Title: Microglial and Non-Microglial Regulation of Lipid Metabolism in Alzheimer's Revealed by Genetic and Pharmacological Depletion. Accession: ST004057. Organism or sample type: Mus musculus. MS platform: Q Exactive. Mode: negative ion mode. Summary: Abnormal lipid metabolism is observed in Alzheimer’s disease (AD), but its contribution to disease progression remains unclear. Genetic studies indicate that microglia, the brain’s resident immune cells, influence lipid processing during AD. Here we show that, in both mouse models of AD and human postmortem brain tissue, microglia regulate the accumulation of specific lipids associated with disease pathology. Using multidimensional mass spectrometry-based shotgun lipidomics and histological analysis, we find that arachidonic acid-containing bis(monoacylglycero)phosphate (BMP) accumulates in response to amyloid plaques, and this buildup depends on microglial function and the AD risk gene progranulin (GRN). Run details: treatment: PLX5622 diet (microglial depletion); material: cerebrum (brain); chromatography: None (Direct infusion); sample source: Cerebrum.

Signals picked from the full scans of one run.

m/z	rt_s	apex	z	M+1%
801.403	151	1.6e5	1	42
754.573	151	1.6e5	-	-
625.942	151	1.5e5	-	-
814.559	151	1.5e5	1	63
747.477	151	1.5e5	2	137
773.491	151	1.4e5	2	99
695.461	151	1.4e5	-	-
860.589	151	1.4e5	1	58
842.588	151	1.3e5	3	149
809.935	151	1.3e5	-	-
581.513	151	1.3e5	-	-
806.544	151	1.2e5	-	-
860.939	151	1.2e5	-	-
747.495	151	1.2e5	-	-
887.608	151	1.1e5	-	-
941.918	151	1.1e5	-	-
959.420	151	1.1e5	2	62
727.001	151	1.1e5	-	-
685.515	151	1.1e5	-	-
784.484	151	1.1e5	2	71
751.503	151	1.0e5	-	-
776.435	151	1.0e5	2	85
752.370	151	1.0e5	-	-
790.937	151	9.9e4	1	61
852.573	151	9.9e4	-	-
936.935	151	9.4e4	-	-
728.512	151	9.4e4	-	-
844.605	151	9.3e4	-	-
763.000	151	9.2e4	-	-
587.344	151	9.1e4	-	-
850.928	151	9.1e4	-	-
721.499	151	8.7e4	-	-
690.943	151	1.3e5	1	55
713.492	151	1.1e5	-	-
708.935	151	8.9e4	-	-
737.994	154	1.9e5	2	127
675.939	154	1.9e5	-	-
736.986	154	1.6e5	-	-
590.950	154	1.2e5	-	-
660.446	154	9.4e4	-	-
812.541	155	1.5e5	-	-
791.539	160	3.5e5	-	-
775.546	160	2.6e5	-	-
767.540	160	2.2e5	-	-
762.506	160	2.1e5	-	-
834.581	160	1.6e5	-	-
564.534	160	1.5e5	-	-
808.928	160	1.4e5	-	-
751.545	160	1.3e5	-	-
564.342	160	9.8e4	-	-
565.437	160	9.4e4	-	-
749.530	160	9.0e4	-	-
837.534	160	4.4e5	-	-
761.491	160	2.1e5	-	-
925.923	160	1.4e5	-	-
786.563	160	1.3e5	-	-
759.938	160	1.2e5	-	-
703.402	160	1.2e5	1	53
674.396	160	1.1e5	-	-
726.499	160	9.8e4	-	-
718.464	160	9.4e4	-	-
739.505	160	9.4e4	-	-
717.939	160	9.1e4	-	-
773.491	162	1.3e5	2	77
769.500	162	1.1e5	-	-
888.621	163	1.7e6	1	56
778.512	163	1.7e6	1	47
883.531	163	9.8e5	-	-
848.541	163	7.7e5	1	49
857.465	163	6.5e5	1	53
790.535	163	6.0e5	-	-
766.537	163	5.1e5	-	-
747.515	163	4.7e5	1	45
748.473	163	4.6e5	-	-
774.542	163	4.3e5	-	-
687.477	163	4.3e5	1	25
832.547	163	4.2e5	-	-
906.632	163	2.6e5	-	-
749.493	163	2.6e5	-	-
746.510	163	2.5e5	-	-
820.511	163	2.5e5	1	45
878.600	163	2.4e5	1	54
750.542	163	2.3e5	-	-
723.495	163	2.3e5	1	38
863.563	163	2.2e5	1	47
904.616	163	2.1e5	1	56
865.500	163	2.0e5	1	53
909.547	163	1.9e5	-	-
943.538	163	1.8e5	-	-
812.541	163	1.7e5	-	-
739.001	163	1.7e5	-	-
722.359	163	1.6e5	1	40
773.531	163	1.6e5	-	-
721.335	163	1.6e5	-	-
758.531	163	1.5e5	1	47
862.605	163	1.4e5	-	-
973.781	163	1.4e5	-	-
886.604	163	1.4e5	-	-
772.396	163	1.3e5	-	-
814.559	163	1.3e5	1	53
808.511	163	1.3e5	1	77
802.558	163	1.3e5	-	-
772.484	163	1.3e5	-	-
684.539	163	1.3e5	-	-
724.986	163	1.3e5	-	-
760.484	163	1.2e5	2	102
763.508	163	1.2e5	-	-
917.486	163	1.2e5	-	-
728.009	163	1.2e5	2	56
617.945	163	1.2e5	-	-
973.548	163	1.2e5	-	-
784.484	163	1.1e5	-	-
747.978	163	1.1e5	-	-
785.551	163	1.1e5	-	-
732.479	163	1.0e5	-	-
991.914	163	1.0e5	-	-
860.590	163	1.0e5	1	60
836.575	163	1.0e5	-	-
806.544	163	1.0e5	1	51
809.935	163	9.5e4	-	-
598.359	163	9.1e4	-	-
806.528	163	1.1e5	-	-
910.551	166	1.1e5	-	-
813.547	166	9.9e4	-	-
800.931	166	8.7e4	-	-
726.541	169	1.7e5	-	-
749.477	169	1.3e5	-	-
739.506	169	1.3e5	-	-
812.540	169	1.2e5	-	-
907.635	169	1.2e5	1	35
840.563	169	1.2e5	-	-
905.619	169	1.0e5	-	-
684.539	169	9.1e4	1	46
787.566	169	8.9e4	-	-
776.506	169	8.8e4	-	-
859.471	169	8.7e4	-	-
944.541	169	8.7e4	-	-
797.531	174	1.4e5	-	-
812.540	174	1.1e5	-	-
736.986	174	1.1e5	-	-
850.548	174	1.1e5	-	-
772.526	174	1.1e5	-	-
800.542	174	1.0e5	-	-
812.541	175	1.4e5	-	-
812.541	187	9.2e4	-	-
801.403	193	1.3e5	-	-
812.541	193	1.1e5	-	-
564.342	193	8.7e4	-	-
886.550	195	2.5e6	-	-
858.519	195	4.5e5	-	-
760.511	195	4.2e5	-	-
816.574	195	2.7e5	-	-
749.993	195	2.3e5	-	-
708.435	195	2.3e5	-	-
865.500	195	2.2e5	-	-
784.547	195	2.1e5	-	-
888.555	195	1.6e5	-	-
814.559	195	1.4e5	-	-
834.582	195	1.3e5	-	-
806.495	195	1.2e5	1	62
860.590	195	1.1e5	-	-
842.588	195	1.1e5	-	-
732.479	195	1.1e5	-	-
684.539	195	1.0e5	-	-
774.526	195	9.8e4	1	41
876.621	195	9.0e4	1	48
746.485	195	8.8e4	-	-
684.942	195	9.7e4	-	-
820.511	198	2.2e5	1	44
943.538	198	1.7e5	-	-
806.528	198	1.1e5	-	-
809.516	198	9.0e4	-	-
890.637	199	4.1e5	-	-
904.616	199	2.5e5	-	-
808.548	199	2.4e5	-	-
761.514	199	1.7e5	-	-
749.476	199	1.3e5	-	-
591.476	199	1.0e5	-	-
759.464	199	9.1e4	-	-
861.546	199	8.9e4	-	-
778.573	199	8.6e4	-	-
827.455	200	4.4e5	-	-
882.526	200	3.5e5	-	-
887.476	200	3.1e5	-	-
833.515	200	2.2e5	-	-
802.558	200	1.3e5	1	48
850.548	200	1.3e5	-	-
808.511	200	1.2e5	-	-
836.574	200	1.0e5	1	64
863.607	200	1.0e5	-	-
689.394	200	9.0e4	-	-
887.608	200	9.0e4	-	-
885.547	200	4.9e6	-	-
788.542	200	3.6e6	1	46
778.512	200	1.8e6	1	44
888.621	200	1.7e6	1	56
887.553	200	7.1e5	-	-
839.560	200	5.6e5	-	-
811.530	200	5.5e5	1	30
832.547	200	4.2e5	1	52
